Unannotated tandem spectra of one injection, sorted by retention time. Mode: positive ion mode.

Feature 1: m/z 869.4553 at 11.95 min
436.242; 0.09
435.238; 0.36
376.223; 0.10
375.216; 0.52
357.205; 0.10
333.208; 0.04
316.199; 0.20
315.194; 1.00
297.186; 0.16
169.122; 0.04

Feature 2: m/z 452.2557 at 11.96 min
375.216; 0.12
357.200; 0.06
333.207; 0.11
316.199; 0.23
315.195; 1.00
299.188; 0.05
298.190; 0.25
297.184; 0.89
287.200; 0.18
279.175; 0.22
270.195; 0.08
269.192; 0.22
261.166; 0.05
251.184; 0.09
241.192; 0.05
213.128; 0.05
199.111; 0.09
185.097; 0.06
169.120; 0.12
159.081; 0.06
151.112; 0.15
147.080; 0.30
145.065; 0.16
131.085; 0.12
129.068; 0.14
117.071; 0.15
109.065; 0.06
95.084; 0.09

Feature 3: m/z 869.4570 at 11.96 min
436.242; 0.10
435.237; 0.42
376.221; 0.14
375.215; 0.61
358.211; 0.03
357.206; 0.13
333.214; 0.04
317.202; 0.03
316.198; 0.20
315.196; 1.00
298.188; 0.05
297.181; 0.20
169.120; 0.03

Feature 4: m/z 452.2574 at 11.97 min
375.216; 0.09
357.208; 0.08
333.206; 0.08
316.198; 0.19
315.195; 0.95
298.186; 0.16
297.183; 1.00
287.199; 0.14
279.175; 0.22
270.185; 0.07
269.186; 0.26
251.175; 0.10
199.113; 0.08
195.119; 0.05
189.128; 0.05
173.094; 0.05
169.119; 0.13
151.113; 0.14
147.079; 0.26
145.063; 0.09
131.085; 0.10
129.072; 0.10
119.083; 0.04
117.069; 0.10
109.063; 0.05
107.048; 0.04
95.085; 0.04
93.069; 0.06

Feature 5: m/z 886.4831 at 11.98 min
454.271; 0.05
453.264; 0.23
452.266; 0.83
437.253; 0.03
436.240; 0.34
435.240; 1.00
376.226; 0.03
375.212; 0.25
357.204; 0.05
333.204; 0.04
316.194; 0.06
315.196; 0.27

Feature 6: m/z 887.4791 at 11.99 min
457.208; 0.04
454.276; 0.06
453.260; 0.21
452.413; 0.03
452.265; 0.68
437.247; 0.08
436.240; 0.28
435.237; 1.00
376.278; 0.05
376.220; 0.04
375.216; 0.09
316.249; 0.04
315.200; 0.22

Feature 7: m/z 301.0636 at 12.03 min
286.046; 0.29
258.048; 0.48
230.055; 0.24
159.117; 0.30
153.018; 0.29
139.041; 0.26
135.046; 0.21
131.087; 1.00
93.067; 0.21
69.078; 0.21

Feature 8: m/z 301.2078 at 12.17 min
253.191; 0.05
229.105; 0.06
227.139; 0.07
211.142; 0.06
199.133; 0.05
159.113; 0.07
157.101; 0.12
132.087; 0.08
131.145; 0.08
131.085; 1.00
129.069; 0.07
119.082; 0.13
117.080; 0.05
115.053; 0.06
101.064; 0.06
91.056; 0.11
69.077; 0.05

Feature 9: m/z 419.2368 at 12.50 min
300.217; 0.05
299.253; 0.07
299.200; 0.25
289.233; 0.07
273.192; 0.17
223.142; 0.06
171.117; 0.06
151.109; 0.06
143.086; 0.07
136.949; 0.06
132.091; 0.13
131.085; 1.00
129.067; 0.06
91.056; 0.06

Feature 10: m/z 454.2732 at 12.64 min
317.259; 0.05
317.214; 0.08
301.213; 0.05
300.205; 0.25
299.200; 1.00
281.186; 0.11
263.172; 0.06
223.170; 0.05
169.121; 0.10
159.116; 0.06
157.097; 0.06
151.112; 0.13
145.099; 0.06
143.097; 0.05
131.086; 0.22
117.073; 0.05
101.095; 0.05
82.071; 0.05

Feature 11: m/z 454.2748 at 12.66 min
360.212; 0.05
359.275; 0.05
359.215; 0.06
317.212; 0.06
301.200; 0.04
300.206; 0.25
299.199; 1.00
281.188; 0.05
271.193; 0.04
253.180; 0.06
245.149; 0.03
243.143; 0.06
169.121; 0.10
159.118; 0.03
157.099; 0.05
155.109; 0.03
151.107; 0.06
132.091; 0.05
131.087; 0.29
124.118; 0.04
109.101; 0.04
95.084; 0.05
93.064; 0.03
59.059; 0.03

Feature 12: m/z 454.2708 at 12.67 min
359.224; 0.04
317.203; 0.05
301.210; 0.03
300.206; 0.19
299.201; 1.00
271.167; 0.03
243.132; 0.03
223.150; 0.03
197.131; 0.04
183.116; 0.06
169.120; 0.06
157.102; 0.05
151.113; 0.07
132.087; 0.04
131.086; 0.28

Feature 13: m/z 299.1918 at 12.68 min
299.196; 0.19
211.149; 0.11
199.146; 0.10
198.134; 0.09
197.132; 0.16
185.126; 0.16
184.121; 0.15
183.117; 0.20
171.115; 0.09
170.105; 0.09
169.102; 0.34
159.113; 0.13
158.103; 0.11
157.099; 0.23
156.090; 0.10
155.086; 0.12
144.091; 0.17
143.084; 0.34
133.104; 0.09
131.086; 1.00
129.071; 0.10
119.086; 0.10
107.082; 0.09
105.069; 0.33
93.067; 0.19
91.055; 0.14
81.070; 0.19
67.056; 0.11

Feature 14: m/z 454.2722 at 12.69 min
359.214; 0.07
300.206; 0.19
299.200; 1.00
281.187; 0.05
169.124; 0.04
157.097; 0.04
151.114; 0.05
143.086; 0.04
131.085; 0.32
95.085; 0.04

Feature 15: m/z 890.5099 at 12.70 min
456.275; 0.08
455.283; 0.28
454.282; 1.00
419.251; 0.13
377.255; 0.05
360.273; 0.06
360.225; 0.05
359.221; 0.25
300.307; 0.06
300.200; 0.21
299.202; 0.76

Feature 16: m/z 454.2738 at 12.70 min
359.219; 0.05
317.211; 0.06
301.207; 0.03
300.204; 0.19
299.199; 1.00
281.188; 0.06
253.192; 0.06
243.136; 0.04
197.132; 0.03
169.121; 0.04
157.095; 0.04
151.113; 0.05
145.099; 0.03
143.084; 0.03
132.089; 0.04
131.085; 0.26

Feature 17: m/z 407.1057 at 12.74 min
333.234; 0.05
289.075; 0.20
272.059; 0.05
271.061; 0.34
244.068; 0.19
243.063; 0.68
216.102; 0.05
215.105; 0.10
215.072; 0.14
195.026; 0.04
153.020; 0.39
149.026; 0.21
92.065; 0.05
91.055; 1.00
65.042; 0.08

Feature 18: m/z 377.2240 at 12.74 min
300.209; 0.05
299.195; 0.14
287.203; 0.04
281.192; 0.04
273.185; 0.11
272.216; 0.04
243.191; 0.04
187.149; 0.04
183.115; 0.06
159.120; 0.04
157.095; 0.06
147.078; 0.04
143.082; 0.05
132.085; 0.04
131.085; 1.00
111.110; 0.04
91.053; 0.13

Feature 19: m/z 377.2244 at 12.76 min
317.211; 0.04
299.199; 0.21
282.210; 0.04
273.188; 0.05
271.210; 0.05
253.190; 0.03
241.188; 0.03
225.164; 0.03
209.133; 0.03
197.137; 0.04
171.114; 0.05
147.084; 0.06
145.097; 0.03
143.087; 0.03
133.098; 0.08
132.090; 0.08
131.086; 1.00
130.072; 0.04
129.067; 0.21
121.101; 0.04
119.088; 0.07
117.068; 0.04
107.084; 0.04
91.055; 0.09

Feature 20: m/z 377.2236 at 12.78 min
317.209; 0.03
300.206; 0.04
299.199; 0.23
287.198; 0.03
281.189; 0.07
273.182; 0.05
271.206; 0.05
253.193; 0.05
225.177; 0.03
213.198; 0.03
201.123; 0.04
171.121; 0.03
159.116; 0.04
157.100; 0.06
147.112; 0.04
147.080; 0.18
145.103; 0.04
143.082; 0.04
133.104; 0.08
132.088; 0.13
131.084; 1.00
129.070; 0.18
119.084; 0.08
109.100; 0.03
105.069; 0.03
97.064; 0.05
93.071; 0.03
91.055; 0.09

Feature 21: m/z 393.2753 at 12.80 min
378.271; 0.05
377.261; 0.25
376.260; 1.00
317.193; 0.04
300.199; 0.03
299.197; 0.12
293.179; 0.06
289.250; 0.04
273.181; 0.06
271.205; 0.03
187.111; 0.03
183.100; 0.04
167.110; 0.03
154.124; 0.03
147.079; 0.09
133.111; 0.06
131.087; 0.27
129.074; 0.04
95.084; 0.04
91.055; 0.06

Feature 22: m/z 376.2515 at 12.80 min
317.204; 0.05
302.186; 0.10
299.208; 0.14
293.181; 0.08
292.200; 0.07
281.189; 0.07
275.178; 0.05
273.185; 0.05
271.211; 0.07
255.174; 0.04
209.131; 0.06
201.128; 0.04
185.123; 0.05
171.116; 0.05
159.115; 0.05
149.092; 0.05
147.078; 0.21
145.102; 0.05
139.108; 0.05
133.101; 0.08
132.085; 0.09
131.085; 1.00
129.069; 0.36
119.087; 0.05
117.068; 0.11
95.083; 0.04
91.056; 0.08
81.069; 0.04

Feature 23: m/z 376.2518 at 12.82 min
358.251; 0.17
317.209; 0.08
303.197; 0.08
302.187; 0.67
299.203; 0.30
294.189; 0.10
293.189; 0.40
292.202; 0.30
281.188; 0.10
275.183; 0.11
273.183; 0.16
271.206; 0.15
253.191; 0.07
227.179; 0.10
218.124; 0.06
209.130; 0.15
201.126; 0.11
197.131; 0.06
161.122; 0.06
147.080; 0.37
133.101; 0.13
132.087; 0.08
131.086; 1.00
129.071; 0.58
119.092; 0.13
117.070; 0.16
95.084; 0.08
91.054; 0.12

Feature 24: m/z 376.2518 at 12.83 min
358.250; 0.19
303.269; 0.07
303.188; 0.26
302.188; 0.81
299.243; 0.07
299.200; 0.20
294.192; 0.17
293.187; 1.00
292.203; 0.83
281.186; 0.12
275.180; 0.19
271.204; 0.09
218.130; 0.09
210.109; 0.07
209.126; 0.46
190.157; 0.07
171.116; 0.07
167.106; 0.12
159.113; 0.07
147.081; 0.41
145.107; 0.10
143.089; 0.07
141.054; 0.07
131.086; 0.63
129.070; 0.64
125.071; 0.08
117.068; 0.17
95.084; 0.10

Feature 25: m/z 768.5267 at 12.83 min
395.297; 0.05
394.285; 0.24
393.288; 0.63
377.260; 0.32
376.260; 1.00

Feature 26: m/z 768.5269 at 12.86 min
395.288; 0.03
394.284; 0.19
393.286; 0.64
378.261; 0.04
377.263; 0.18
376.259; 1.00

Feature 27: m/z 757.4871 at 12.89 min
741.404; 0.05
395.262; 0.05
385.026; 0.05
379.253; 0.08
377.248; 0.08
376.314; 0.14
376.264; 0.12
320.233; 0.18
319.225; 1.00
302.218; 0.13
301.215; 0.47
290.212; 0.06
289.220; 0.21
245.155; 0.07
169.122; 0.18
151.104; 0.05
133.103; 0.08
131.083; 0.08
123.105; 0.05

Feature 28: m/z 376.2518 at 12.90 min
359.252; 0.10
358.250; 0.16
329.185; 0.12
303.188; 0.24
302.186; 1.00
300.207; 0.05
299.159; 0.05
294.200; 0.08
293.190; 0.74
292.204; 0.88
275.178; 0.19
219.119; 0.09
218.137; 0.06
210.119; 0.10
209.129; 0.52
208.142; 0.06
187.108; 0.05
149.098; 0.05
143.092; 0.06
131.087; 0.14
125.071; 0.08

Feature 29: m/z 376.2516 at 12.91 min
358.249; 0.19
329.172; 0.08
303.227; 0.10
303.187; 0.17
302.187; 1.00
301.216; 0.07
299.206; 0.09
294.189; 0.13
293.188; 0.45
292.201; 0.70
281.182; 0.05
275.171; 0.17
218.129; 0.11
210.125; 0.07
209.131; 0.42
208.145; 0.11
187.107; 0.07
147.084; 0.08
145.103; 0.07
131.087; 0.11
129.065; 0.12
126.060; 0.05
125.066; 0.05
119.081; 0.05
95.086; 0.10
91.053; 0.04
85.063; 0.07
67.053; 0.05

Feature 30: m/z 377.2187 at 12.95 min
358.257; 0.17
303.188; 0.18
302.186; 1.00
301.210; 0.24
300.204; 0.23
299.200; 0.85
293.186; 0.63
292.202; 0.51
281.189; 0.30
275.163; 0.26
271.208; 0.33
253.201; 0.17
253.154; 0.19
225.166; 0.23
218.129; 0.22
209.133; 0.41
197.131; 0.17
187.113; 0.20
183.118; 0.16
147.081; 0.77
145.103; 0.20
143.083; 0.16
133.101; 0.38
131.085; 0.27
129.072; 0.18
119.085; 0.28
95.086; 0.25
93.068; 0.25

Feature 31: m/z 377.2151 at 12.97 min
302.189; 1.00
301.221; 0.37
300.200; 0.29
299.202; 0.84
294.183; 0.23
293.190; 0.61
292.198; 0.91
289.219; 0.18
281.188; 0.51
271.201; 0.42
243.174; 0.21
225.163; 0.36
209.126; 0.37
197.135; 0.29
187.109; 0.22
185.130; 0.18
161.131; 0.25
159.121; 0.38
157.100; 0.21
147.084; 0.46
145.101; 0.31
133.100; 0.38
131.086; 0.90
129.069; 0.31
119.079; 0.18
105.067; 0.18
95.086; 0.40
81.071; 0.32

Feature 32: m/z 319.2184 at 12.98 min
301.214; 0.37
283.212; 0.19
273.228; 0.16
265.187; 0.17
221.157; 0.22
203.146; 0.26
199.151; 0.18
185.134; 0.25
175.146; 0.31
173.136; 0.16
171.119; 0.22
159.115; 0.35
147.116; 0.37
145.101; 0.47
135.113; 0.19
134.103; 0.31
133.103; 0.81
131.084; 0.58
123.116; 0.34
119.085; 0.52
109.099; 0.22
107.085; 0.33
105.070; 0.43
95.084; 1.00
95.050; 0.18
93.070; 0.38
91.055; 0.84
81.069; 0.59

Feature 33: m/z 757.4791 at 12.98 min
379.249; 0.06
361.236; 0.05
320.230; 0.22
319.227; 1.00
302.218; 0.15
301.216; 0.79
290.219; 0.05
289.216; 0.25
283.205; 0.05
169.123; 0.22
133.102; 0.05
131.086; 0.07

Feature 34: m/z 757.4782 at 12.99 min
379.249; 0.06
361.238; 0.04
320.230; 0.23
319.226; 1.00
302.219; 0.17
301.216; 0.79
290.221; 0.04
289.216; 0.22
283.204; 0.04
169.122; 0.27
151.111; 0.03
133.101; 0.06
131.085; 0.08

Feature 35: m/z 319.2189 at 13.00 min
301.214; 0.36
283.208; 0.18
265.185; 0.12
221.152; 0.34
213.165; 0.13
203.144; 0.23
185.131; 0.24
175.148; 0.21
173.130; 0.15
171.117; 0.18
161.131; 0.16
159.116; 0.40
151.111; 0.21
147.116; 0.44
145.100; 0.48
133.101; 0.67
131.087; 0.34
123.116; 0.21
121.100; 0.16
119.084; 0.64
111.081; 0.14
109.101; 0.17
107.085; 0.30
105.069; 0.50
95.086; 1.00
93.071; 0.32
91.055; 0.66
81.068; 0.31

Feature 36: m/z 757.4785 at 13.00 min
379.250; 0.04
361.236; 0.05
320.230; 0.21
319.227; 1.00
302.220; 0.14
301.216; 0.76
290.219; 0.04
289.215; 0.22
283.205; 0.05
169.122; 0.24
151.110; 0.04
133.102; 0.05
131.086; 0.06

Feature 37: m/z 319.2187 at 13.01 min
301.220; 0.50
221.154; 0.44
203.144; 0.22
199.150; 0.22
185.130; 0.27
177.126; 0.15
175.148; 0.22
173.132; 0.23
161.129; 0.15
159.116; 0.41
151.113; 0.16
147.115; 0.47
145.101; 0.64
143.084; 0.14
133.101; 1.00
131.085; 0.46
123.116; 0.24
119.085; 0.61
109.101; 0.27
107.088; 0.25
105.070; 0.55
97.064; 0.19
95.085; 0.91
93.069; 0.32
91.054; 0.89
81.070; 0.43
69.070; 0.19
67.053; 0.17

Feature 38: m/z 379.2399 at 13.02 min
377.264; 0.09
302.222; 0.31
301.216; 1.00
289.218; 0.28
283.205; 0.22
273.224; 0.17
271.201; 0.24
255.210; 0.12
245.153; 0.15
199.147; 0.14
173.134; 0.13
169.121; 0.20
159.118; 0.16
151.111; 0.38
147.119; 0.09
145.105; 0.21
133.101; 0.80
132.089; 0.09
131.085; 0.49
123.119; 0.19
121.099; 0.11
119.086; 0.14
109.101; 0.11
107.089; 0.09
95.086; 0.65
93.066; 0.10
91.055; 0.34
81.068; 0.16

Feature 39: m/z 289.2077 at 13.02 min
215.181; 0.12
187.150; 0.14
185.138; 0.06
183.119; 0.05
174.136; 0.06
173.136; 0.20
171.122; 0.07
169.102; 0.06
160.118; 0.12
159.118; 0.68
157.101; 0.07
147.116; 0.14
145.101; 0.31
133.097; 0.14
131.087; 0.12
120.091; 0.06
119.084; 0.66
117.071; 0.06
115.074; 0.08
109.101; 0.08
107.084; 0.13
105.070; 1.00
95.087; 0.22
93.070; 0.22
91.053; 0.24
81.071; 0.24
79.053; 0.06
69.068; 0.11

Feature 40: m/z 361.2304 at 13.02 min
302.219; 0.28
301.216; 1.00
283.209; 0.13
265.198; 0.06
255.208; 0.07
246.160; 0.08
245.152; 0.22
227.181; 0.09
227.144; 0.09
209.146; 0.08
200.152; 0.07
199.151; 0.23
185.134; 0.10
173.137; 0.07
159.116; 0.24
157.102; 0.15
151.110; 0.10
145.101; 0.37
143.086; 0.07
133.102; 0.16
131.085; 0.40
123.117; 0.09
115.075; 0.06
107.086; 0.11
105.069; 0.15
95.087; 0.11
93.069; 0.12
81.071; 0.19

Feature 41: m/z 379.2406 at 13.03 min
377.263; 0.09
333.242; 0.12
302.216; 0.17
301.213; 1.00
289.216; 0.21
283.202; 0.15
273.221; 0.11
271.205; 0.13
255.210; 0.12
245.153; 0.14
227.176; 0.08
207.140; 0.09
199.151; 0.12
187.152; 0.08
169.124; 0.18
159.115; 0.17
151.111; 0.38
145.101; 0.22
134.105; 0.13
133.100; 0.69
131.085; 0.36
123.118; 0.27
119.087; 0.09
109.102; 0.11
107.084; 0.08
95.086; 0.48
91.054; 0.39
81.069; 0.09

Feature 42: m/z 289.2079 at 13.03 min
243.175; 0.09
219.142; 0.09
215.186; 0.08
173.133; 0.35
161.132; 0.13
160.119; 0.14
159.116; 0.97
157.104; 0.12
149.131; 0.14
147.117; 0.16
145.100; 0.43
143.090; 0.11
133.103; 0.14
131.086; 0.21
121.101; 0.11
119.085; 0.90
117.067; 0.08
109.101; 0.09
107.083; 0.17
106.071; 0.09
105.070; 1.00
95.086; 0.37
93.070; 0.10
91.056; 0.28
81.069; 0.21
79.054; 0.10
69.071; 0.08
67.053; 0.07

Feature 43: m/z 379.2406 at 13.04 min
377.263; 0.12
302.223; 0.23
301.216; 1.00
290.224; 0.12
289.215; 0.26
283.202; 0.16
273.218; 0.10
255.210; 0.11
245.157; 0.11
207.138; 0.09
199.145; 0.20
173.131; 0.11
169.121; 0.26
161.132; 0.11
159.116; 0.13
151.110; 0.32
145.101; 0.36
143.087; 0.10
134.101; 0.13
133.100; 0.95
131.086; 0.40
123.115; 0.30
119.086; 0.09
109.100; 0.17
105.070; 0.16
95.086; 0.58
91.054; 0.41
69.073; 0.11

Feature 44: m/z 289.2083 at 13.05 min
243.174; 0.07
215.177; 0.06
187.142; 0.06
185.137; 0.05
173.132; 0.18
169.101; 0.06
161.131; 0.11
160.125; 0.07
159.117; 0.57
157.101; 0.05
147.115; 0.10
146.104; 0.05
145.102; 0.30
133.100; 0.14
131.088; 0.15
123.113; 0.06
121.098; 0.06
120.088; 0.06
119.085; 0.65
109.102; 0.09
107.086; 0.10
106.072; 0.09
105.070; 1.00
97.099; 0.06
95.086; 0.32
91.054; 0.19
81.069; 0.23
79.053; 0.06

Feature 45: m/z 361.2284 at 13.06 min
302.219; 0.18
301.217; 1.00
265.195; 0.06
246.153; 0.08
245.155; 0.29
227.151; 0.07
213.167; 0.07
207.141; 0.12
199.146; 0.15
185.132; 0.13
161.140; 0.06
159.118; 0.17
157.103; 0.07
151.109; 0.06
146.107; 0.06
145.100; 0.19
143.085; 0.12
133.105; 0.08
132.089; 0.07
131.086; 0.37
123.114; 0.06
119.088; 0.09
109.103; 0.06
105.069; 0.12
95.085; 0.14
93.069; 0.11
91.057; 0.07
81.067; 0.10

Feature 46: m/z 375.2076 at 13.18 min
316.197; 0.35
315.242; 0.36
302.190; 0.58
295.173; 0.34
293.189; 0.63
292.208; 0.50
271.216; 0.28
209.133; 0.59
201.132; 0.66
193.160; 0.30
175.142; 0.32
131.108; 0.44
131.084; 0.47
117.075; 0.34
95.049; 1.00
83.048; 0.32

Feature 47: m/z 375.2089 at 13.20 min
315.205; 0.22
302.188; 0.27
293.200; 0.28
292.201; 0.25
271.270; 0.18
271.205; 0.32
253.230; 0.18
209.126; 0.21
202.129; 0.14
201.125; 0.27
185.124; 0.18
177.138; 0.16
175.179; 0.16
173.129; 0.35
151.110; 0.16
119.083; 0.18
95.084; 0.19
95.047; 1.00
83.049; 0.60
67.073; 0.19

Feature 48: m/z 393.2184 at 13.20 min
377.262; 0.24
376.260; 1.00
302.174; 0.04
297.168; 0.09
271.214; 0.05
251.165; 0.04
237.147; 0.04
219.138; 0.13
214.117; 0.03
209.156; 0.07
201.125; 0.10
191.147; 0.08
187.153; 0.05
175.146; 0.09
159.082; 0.05
135.124; 0.04
133.100; 0.07
131.084; 0.03
95.091; 0.04
95.048; 0.12

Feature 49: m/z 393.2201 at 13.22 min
377.264; 0.28
376.259; 1.00
315.188; 0.08
297.169; 0.18
287.224; 0.08
255.169; 0.12
251.162; 0.08
247.131; 0.07
245.156; 0.10
237.160; 0.12
220.147; 0.09
219.136; 0.30
204.163; 0.06
203.152; 0.07
201.127; 0.16
192.153; 0.07
191.144; 0.33
175.147; 0.29
173.126; 0.08
147.120; 0.06
133.101; 0.25
120.097; 0.06
119.083; 0.14
111.109; 0.06
97.061; 0.07
95.049; 0.23
91.056; 0.07
67.054; 0.07

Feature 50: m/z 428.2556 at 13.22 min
376.219; 0.14
375.218; 0.51
357.215; 0.14
333.204; 0.20
315.196; 0.44
298.183; 0.16
297.174; 0.52
287.197; 0.10
269.191; 0.25
255.157; 0.15
241.198; 0.14
238.147; 0.11
237.148; 0.33
231.135; 0.18
219.139; 0.43
209.154; 0.11
203.138; 0.16
201.126; 1.00
191.143; 0.69
177.132; 0.11
175.146; 0.30
173.131; 0.23
133.101; 0.26
123.119; 0.10
119.087; 0.17
113.097; 0.45
95.086; 0.14
95.050; 0.54

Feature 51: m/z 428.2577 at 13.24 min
375.214; 0.50
333.208; 0.28
316.199; 0.14
315.195; 0.49
298.173; 0.19
297.174; 0.77
269.188; 0.29
255.166; 0.23
251.164; 0.14
241.199; 0.11
237.150; 0.42
231.138; 0.22
220.147; 0.15
219.138; 0.41
209.152; 0.11
202.133; 0.19
201.127; 1.00
193.160; 0.11
192.145; 0.12
191.143; 0.69
177.138; 0.14
175.147; 0.24
133.103; 0.29
119.085; 0.18
113.096; 0.77
107.084; 0.10
95.086; 0.23
95.049; 0.83

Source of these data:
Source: Eremophila hughesii
Mass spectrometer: micrOTOF-Q II
Study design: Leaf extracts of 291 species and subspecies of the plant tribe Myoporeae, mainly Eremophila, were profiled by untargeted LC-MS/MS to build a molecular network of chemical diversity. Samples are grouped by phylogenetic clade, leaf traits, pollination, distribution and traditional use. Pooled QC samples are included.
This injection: setting: eremean; material: leaf extract; phylogenetic clade: h12
Data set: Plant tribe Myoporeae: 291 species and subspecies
